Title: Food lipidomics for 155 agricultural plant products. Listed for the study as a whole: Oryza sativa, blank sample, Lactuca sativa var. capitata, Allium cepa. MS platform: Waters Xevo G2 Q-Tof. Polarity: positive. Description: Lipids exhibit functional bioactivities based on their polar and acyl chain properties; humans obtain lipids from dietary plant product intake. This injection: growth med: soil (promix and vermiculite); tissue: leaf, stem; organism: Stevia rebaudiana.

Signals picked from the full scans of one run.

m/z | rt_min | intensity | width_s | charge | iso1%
617.415 | 2.06 | 3.7e2 | 1 | - | -
755.467 | 2.06 | 5.8e2 | 4 | - | -
886.473 | 2.06 | 5.1e2 | 2 | - | -
489.354 | 2.06 | 5.0e2 | 3 | - | -
759.420 | 2.06 | 4.7e2 | 3 | - | -
698.442 | 2.06 | 3.9e2 | 3 | - | -
893.512 | 2.06 | 3.5e2 | 2 | - | -
1127.951 | 2.07 | 5.6e2 | 2 | - | -
858.549 | 2.07 | 5.4e2 | 3 | - | -
740.468 | 2.07 | 4.9e2 | 2 | - | -
853.505 | 2.07 | 4.5e2 | 2 | - | -
497.341 | 2.07 | 4.1e2 | 3 | - | -
584.416 | 2.07 | 3.6e2 | 2 | - | -
898.534 | 2.07 | 1.3e3 | 4 | 1 | 58
319.299 | 2.07 | 1.2e3 | 2 | - | -
599.389 | 2.07 | 1.1e3 | 3 | - | -
718.462 | 2.07 | 6.4e2 | 5 | - | -
287.234 | 2.07 | 5.5e2 | 1 | - | -
800.513 | 2.07 | 5.0e2 | 2 | - | -
802.504 | 2.07 | 3.8e2 | 2 | - | -
616.406 | 2.07 | 3.4e2 | 3 | - | -
882.524 | 2.08 | 1.2e3 | 2 | - | -
646.457 | 2.08 | 6.2e2 | 6 | - | -
702.457 | 2.08 | 5.9e2 | 2 | - | -
129.105 | 2.08 | 3.4e2 | 3 | - | -
754.461 | 2.08 | 1.2e3 | 3 | - | -
755.479 | 2.08 | 7.3e2 | 3 | - | -
700.449 | 2.08 | 7.0e2 | 3 | - | -
760.489 | 2.08 | 7.0e2 | 2 | - | -
742.447 | 2.08 | 6.7e2 | 2 | - | -
812.498 | 2.08 | 5.7e2 | 6 | 1 | 70
794.473 | 2.08 | 3.7e2 | 3 | - | -
798.495 | 2.09 | 1.0e3 | 4 | - | -
837.507 | 2.09 | 4.1e2 | 2 | - | -
882.571 | 2.09 | 3.8e2 | 3 | - | -
600.402 | 2.09 | 1.3e3 | 3 | - | -
749.453 | 2.09 | 6.8e2 | 5 | - | -
754.494 | 2.09 | 6.1e2 | 3 | - | -
712.484 | 2.09 | 4.8e2 | 2 | - | -
706.464 | 2.09 | 3.4e2 | 3 | - | -
